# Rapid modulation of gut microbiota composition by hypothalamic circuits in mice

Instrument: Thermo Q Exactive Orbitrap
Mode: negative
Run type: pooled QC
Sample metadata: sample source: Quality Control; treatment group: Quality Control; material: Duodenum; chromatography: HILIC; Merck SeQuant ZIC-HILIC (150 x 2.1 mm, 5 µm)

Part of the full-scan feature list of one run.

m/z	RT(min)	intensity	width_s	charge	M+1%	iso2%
94.0055	1.40	3.1e5	16	-	-	-
100.9346	1.40	3.0e5	16	-	-	-
135.0214	1.40	1.4e5	16	-	-	-
136.8929	1.40	1.3e5	23	-	-	-
365.1976	1.40	8.0e4	26	-	-	-
72.9928	1.40	7.2e4	16	-	-	-
152.9970	1.40	3.4e4	23	-	-	-
235.0650	1.45	7.1e5	20	-	-	-
195.0340	1.45	7.1e5	13	-	-	-
144.0678	1.45	6.3e5	10	-	-	-
293.1790	1.45	6.0e5	20	-	-	-
161.0466	1.45	3.6e5	16	-	-	-
216.1246	1.45	3.2e5	13	-	-	-
173.0828	1.45	3.1e5	23	-	-	-
156.0675	1.45	2.8e5	26	-	-	-
192.0677	1.45	2.1e5	20	-	-	-
191.0106	1.45	2.0e5	23	-	-	-
165.0315	1.45	1.6e5	16	-	-	-
140.0366	1.45	8.9e4	33	-	-	-
122.0261	1.45	4.5e4	32	-	-	-
277.1227	1.51	6.3e5	16	-	-	-
204.0671	1.51	5.4e5	13	-	-	-
91.9907	1.51	4.2e5	19	-	-	-
176.0395	1.51	4.1e5	13	-	-	-
96.0099	1.51	3.8e5	36	-	-	-
159.0674	1.51	3.8e5	23	-	-	-
157.0517	1.51	3.6e5	20	-	-	-
96.9611	1.51	3.4e5	10	-	-	-
142.0521	1.51	3.3e5	13	-	-	-
93.0101	1.51	3.2e5	10	-	-	-
237.0442	1.51	3.1e5	23	-	-	-
79.9567	1.51	2.9e5	19	-	-	-
409.1898	1.51	2.7e5	10	-	-	-
116.9085	1.51	2.5e5	13	-	-	-
118.9053	1.51	2.3e5	13	-	-	-
171.0674	1.51	2.1e5	19	-	-	-
311.1688	1.51	2.1e5	10	-	-	-
189.0778	1.51	2.1e5	19	-	-	-
187.0622	1.51	2.0e5	16	-	-	-
183.0055	1.51	2.0e5	52	-	-	-
151.0412	1.51	1.9e5	23	-	-	-
391.1794	1.51	1.7e5	13	-	-	-
163.0412	1.51	1.5e5	13	-	-	-
79.9552	1.51	1.5e5	23	-	-	-
162.9835	1.51	1.4e5	19	-	-	-
160.8980	1.51	1.4e5	23	-	-	-
393.1947	1.56	3.2e5	13	-	-	-
173.0464	1.56	2.4e5	23	-	-	-
233.0491	1.56	2.2e5	10	-	-	-
583.2947	1.56	1.8e5	13	-	-	-
395.2082	1.56	1.2e5	53	-	-	-
344.1542	1.56	1.2e5	16	-	-	-
188.9505	1.61	5.2e5	23	-	-	-
261.0912	1.61	4.5e5	10	-	-	-
353.0339	1.61	2.6e5	10	-	-	-
239.0266	1.61	1.2e5	16	-	-	-
189.9504	1.61	7.4e4	16	-	-	-
385.1871	1.67	5.7e5	13	-	-	-
401.2189	1.67	5.0e5	20	-	-	-
261.0073	1.67	4.5e5	10	-	-	-
208.9865	1.67	4.5e5	10	-	-	-
204.9819	1.67	4.4e5	13	-	-	-
260.0232	1.67	4.2e5	13	-	-	-
413.2184	1.67	2.5e5	10	-	-	-
469.2809	1.67	2.3e5	13	-	-	-
423.2753	1.67	1.1e5	39	-	-	-
471.2424	1.67	8.3e4	13	-	-	-
273.0376	1.72	6.3e5	20	-	-	-
137.0370	1.72	5.5e5	13	-	-	-
426.1957	1.72	5.1e5	13	1	35	-
388.1801	1.72	2.1e5	16	-	-	-
174.0781	1.72	1.9e5	16	-	-	-
303.0833	1.72	1.6e5	23	-	-	-
243.9682	1.72	1.4e5	23	-	-	-
411.2024	1.72	7.8e4	23	-	-	-
71.0139	1.78	5.9e5	13	-	-	-
91.0013	1.78	5.0e5	20	-	-	-
188.0936	1.78	4.9e5	16	-	-	-
133.0519	1.78	4.6e5	16	-	-	-
379.2131	1.78	3.2e5	13	-	-	-
275.0350	1.78	2.2e5	16	-	-	-
377.1975	1.78	2.1e5	10	-	-	-
492.2785	1.78	1.8e5	10	-	-	-
465.3223	1.78	1.8e5	16	-	-	-
266.0452	1.78	1.4e5	16	-	-	-
418.2270	1.78	1.3e5	20	-	-	-
230.1034	1.78	1.1e5	16	-	-	-
391.2703	1.78	7.8e4	23	-	-	-
425.2185	1.78	7.2e4	33	-	-	-
144.9610	1.78	7.0e4	16	-	-	-
462.2859	1.83	6.3e5	10	-	-	-
159.0309	1.83	5.7e5	16	-	-	-
152.9875	1.83	3.9e5	16	-	-	-
595.2755	1.83	1.6e5	13	-	-	-
229.1196	1.83	1.1e5	20	-	-	-
276.0182	1.83	7.7e4	33	-	-	-
274.0388	1.89	6.5e5	13	-	-	-
346.1694	1.89	5.3e5	16	-	-	-
366.1018	1.89	3.2e5	13	-	-	-
389.0911	1.89	3.0e5	13	-	-	-
480.2789	1.89	2.3e5	16	1	33	-
416.2110	1.89	1.9e5	13	-	-	-
527.2676	1.89	1.8e5	20	-	-	-
374.1643	1.89	1.5e5	13	-	-	-
513.2715	1.94	6.5e5	26	-	-	-
180.8799	1.94	4.6e5	13	-	-	-
360.1487	1.94	3.8e5	20	1	22	-
222.0121	1.94	3.5e5	13	-	-	-
251.0595	1.94	3.2e5	39	-	-	-
223.0097	1.94	3.0e5	13	-	-	-
317.0337	1.94	2.1e5	13	-	-	-
162.8402	1.94	1.8e5	36	-	-	-
362.1641	1.94	1.7e5	26	-	-	-
231.0120	1.94	1.1e5	23	-	-	-
148.9917	1.94	9.1e4	16	-	-	-
227.1041	2.00	3.5e5	20	-	-	-
291.0357	2.00	3.1e5	13	-	-	-
165.0428	2.00	2.4e5	13	-	-	-
525.2524	2.00	9.6e4	16	-	-	-
127.0050	2.05	4.6e5	10	-	-	-
60.2542	2.05	4.0e5	10	-	-	-
101.0255	2.05	3.3e5	13	-	-	-
478.3169	2.05	2.5e5	16	-	-	-
151.0445	2.05	2.4e5	13	-	-	-
287.0026	2.05	2.3e5	10	-	-	-
258.0251	2.05	1.9e5	16	-	-	-
235.0649	2.05	1.9e5	13	-	-	-
366.9399	2.05	1.7e5	13	-	-	-
247.0758	2.05	1.6e5	26	-	-	-
378.1596	2.05	8.7e4	23	-	-	-
290.0517	2.10	5.4e5	13	-	-	-
155.8754	2.10	2.8e5	33	-	-	-
157.0153	2.10	2.7e5	13	-	-	-
336.9726	2.10	2.1e5	10	-	-	-
368.9371	2.10	1.8e5	13	-	-	-
385.0813	2.10	1.6e5	13	-	-	-
143.0362	2.10	1.6e5	13	-	-	-
74.0250	2.10	1.2e5	10	-	-	-
383.1715	2.10	1.1e5	23	-	-	-
112.9910	2.10	8.2e4	88	-	-	-
305.0700	2.16	5.6e5	13	-	-	-
865.5057	2.16	4.3e5	16	1	55	-
631.3506	2.16	2.8e5	26	1	30	-
117.0571	2.16	1.3e5	62	-	-	-
146.0373	2.16	4.5e4	26	-	-	-
133.0519	2.21	6.3e5	20	-	-	-
224.0569	2.21	4.6e5	10	-	-	-
464.3014	2.21	4.6e5	16	-	-	-
272.1250	2.21	4.5e5	10	-	-	-
335.1209	2.21	2.2e5	10	-	-	-
229.0061	2.21	1.9e5	134	-	-	-
374.1648	2.21	8.8e4	13	-	-	-
73.9708	2.21	7.3e4	104	-	-	-
183.0551	2.21	6.6e4	150	-	-	-
136.0528	2.21	5.4e4	88	-	-	-
243.9681	2.21	4.7e4	43	-	-	-
181.0516	2.27	6.1e5	13	-	-	-
491.2284	2.27	5.5e5	13	-	-	-
349.0027	2.27	4.5e5	13	-	-	-
376.1438	2.27	3.7e5	16	-	-	-
203.9979	2.27	2.7e5	13	-	-	-
330.1672	2.27	2.4e5	13	-	-	-
366.1442	2.27	2.3e5	13	-	-	-
659.3452	2.27	1.2e5	13	-	-	-
515.3049	2.27	1.1e5	23	-	-	-
645.3301	2.27	1.0e5	13	-	-	-
156.0063	2.27	8.0e4	82	-	-	-
531.2990	2.27	8.0e4	23	-	-	-
91.0018	2.32	5.6e5	56	-	-	-
319.1400	2.32	5.6e5	13	-	-	-
182.9827	2.32	4.4e5	23	-	-	-
388.1803	2.32	3.9e5	16	1	20	-
229.1196	2.32	3.8e5	10	-	-	-
202.0729	2.32	3.1e5	13	-	-	-
381.2287	2.32	3.0e5	13	-	-	-
253.0178	2.32	3.0e5	13	-	-	-
228.9851	2.32	2.1e5	62	-	-	-
209.0134	2.32	1.9e5	13	-	-	-
390.1959	2.32	1.9e5	20	-	-	-
89.0228	2.32	1.7e5	43	-	-	-
173.0465	2.32	1.4e5	13	-	-	-
356.1540	2.32	1.3e5	20	-	-	-
374.1283	2.32	1.3e5	13	-	-	-
427.2344	2.32	7.4e4	16	-	-	-
136.0164	2.32	5.2e4	65	-	-	-
861.5525	2.32	3.3e4	26	-	-	-
351.0182	2.38	5.6e5	13	-	-	-
146.0471	2.38	5.4e5	10	-	-	-
132.8691	2.38	5.2e5	33	-	-	-
819.5182	2.38	4.6e5	13	1	38	20
276.0725	2.38	4.0e5	10	-	-	-
273.0380	2.38	3.9e5	13	-	-	-
150.9815	2.38	3.8e5	23	-	-	-
242.9470	2.38	3.4e5	13	-	-	-
134.8663	2.38	3.3e5	52	-	-	-
347.1351	2.38	3.2e5	13	-	-	-
423.1795	2.38	3.0e5	10	-	-	-
295.0497	2.38	2.7e5	16	-	-	-
178.0004	2.38	2.7e5	16	-	-	-
289.0201	2.38	2.7e5	13	-	-	-
